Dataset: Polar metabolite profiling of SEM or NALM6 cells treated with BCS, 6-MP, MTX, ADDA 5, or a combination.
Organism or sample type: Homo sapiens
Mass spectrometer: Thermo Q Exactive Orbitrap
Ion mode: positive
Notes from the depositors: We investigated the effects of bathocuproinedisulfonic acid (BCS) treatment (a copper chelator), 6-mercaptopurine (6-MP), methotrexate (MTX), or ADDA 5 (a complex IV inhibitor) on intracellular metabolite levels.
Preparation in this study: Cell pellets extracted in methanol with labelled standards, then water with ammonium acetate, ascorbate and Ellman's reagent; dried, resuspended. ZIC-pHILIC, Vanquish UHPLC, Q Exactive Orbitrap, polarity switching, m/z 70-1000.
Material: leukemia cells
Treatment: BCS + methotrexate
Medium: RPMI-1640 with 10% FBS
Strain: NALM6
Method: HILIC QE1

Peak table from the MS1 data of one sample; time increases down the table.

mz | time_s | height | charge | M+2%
248.123 | 503 | 1.8e5 | - | -
124.077 | 503 | 1.7e5 | - | -
148.073 | 503 | 1.6e5 | - | -
102.091 | 503 | 1.6e5 | - | -
203.062 | 503 | 1.3e5 | - | -
192.069 | 503 | 1.3e5 | - | -
202.108 | 503 | 1.2e5 | - | -
197.055 | 503 | 1.1e5 | - | -
221.003 | 503 | 8.4e4 | - | -
184.080 | 504 | 7.8e5 | - | -
257.076 | 504 | 5.4e5 | - | -
120.102 | 504 | 3.8e5 | - | -
184.086 | 504 | 3.2e5 | - | -
148.013 | 504 | 3.0e5 | - | -
305.097 | 504 | 2.4e5 | - | -
391.097 | 504 | 2.2e5 | - | -
203.102 | 504 | 1.4e5 | - | -
200.184 | 504 | 1.3e5 | - | -
251.185 | 504 | 1.3e5 | - | -
158.165 | 504 | 9.6e4 | - | -
110.057 | 506 | 5.6e5 | - | -
184.062 | 506 | 5.3e5 | - | -
400.148 | 506 | 4.8e5 | - | -
86.096 | 506 | 1.8e5 | - | -
298.096 | 508 | 4.6e5 | - | -
88.039 | 508 | 3.6e5 | - | -
345.105 | 508 | 2.8e5 | - | -
150.076 | 508 | 2.4e5 | - | -
126.066 | 508 | 1.6e5 | - | -
363.113 | 508 | 1.3e5 | - | -
202.180 | 508 | 1.3e5 | - | -
660.145 | 508 | 1.3e5 | - | -
378.169 | 508 | 1.1e5 | - | -
210.196 | 508 | 1.1e5 | - | -
219.056 | 508 | 1.0e5 | - | -
150.127 | 508 | 9.8e4 | - | -
96.044 | 509 | 2.6e5 | - | -
710.116 | 509 | 2.1e5 | - | -
401.139 | 509 | 1.4e5 | - | -
189.196 | 509 | 1.3e5 | - | -
350.071 | 511 | 8.9e5 | 1 | -
491.090 | 511 | 2.4e5 | - | -
280.102 | 511 | 2.4e5 | - | -
309.079 | 511 | 2.3e5 | - | -
143.056 | 511 | 2.1e5 | - | -
240.107 | 511 | 1.5e5 | - | -
115.039 | 511 | 1.2e5 | - | -
228.232 | 511 | 1.2e5 | - | -
237.163 | 511 | 1.1e5 | - | -
720.123 | 511 | 1.1e5 | - | -
159.076 | 511 | 1.1e5 | - | -
92.046 | 511 | 1.1e5 | - | -
208.081 | 511 | 1.0e5 | - | -
247.139 | 511 | 8.8e4 | - | -
139.055 | 512 | 5.7e5 | - | -
475.094 | 512 | 3.6e5 | - | -
308.108 | 512 | 3.5e5 | - | -
292.113 | 512 | 3.3e5 | - | -
135.080 | 512 | 2.0e5 | - | -
691.137 | 512 | 1.9e5 | - | -
543.024 | 512 | 1.8e5 | - | -
172.133 | 512 | 1.0e5 | - | -
133.079 | 512 | 9.4e4 | - | -
328.124 | 512 | 6.7e4 | - | -
140.010 | 514 | 8.9e5 | - | -
134.044 | 514 | 4.5e5 | - | -
304.102 | 514 | 1.0e5 | - | -
124.081 | 516 | 5.9e5 | - | -
124.095 | 516 | 2.5e5 | - | -
124.051 | 516 | 2.1e5 | - | -
530.054 | 516 | 2.0e5 | - | -
167.092 | 516 | 1.9e5 | - | -
272.999 | 516 | 1.2e5 | - | -
161.082 | 516 | 8.7e4 | - | -
95.060 | 516 | 8.4e4 | - | -
340.080 | 517 | 4.3e5 | - | -
324.085 | 517 | 3.5e5 | - | -
488.066 | 517 | 3.1e5 | - | -
489.073 | 517 | 2.2e5 | 1 | -
356.075 | 517 | 2.0e5 | - | -
420.318 | 517 | 1.5e5 | - | -
177.032 | 517 | 1.4e5 | - | -
147.055 | 517 | 1.4e5 | - | -
135.055 | 517 | 9.8e4 | - | -
320.073 | 517 | 8.8e4 | - | -
432.078 | 517 | 8.0e4 | - | -
560.078 | 520 | 7.6e5 | 1 | -
72.068 | 520 | 6.9e5 | - | -
981.141 | 520 | 3.2e5 | 1 | -
367.016 | 520 | 2.5e5 | - | -
376.026 | 520 | 2.3e5 | - | -
441.059 | 520 | 1.6e5 | - | -
176.961 | 520 | 1.6e5 | - | -
85.076 | 520 | 8.2e4 | - | -
261.071 | 522 | 8.0e5 | - | -
397.069 | 522 | 7.4e5 | - | -
198.076 | 522 | 7.2e5 | - | -
499.062 | 522 | 7.0e5 | - | -
433.091 | 522 | 6.3e5 | 1 | -
431.075 | 522 | 6.0e5 | - | -
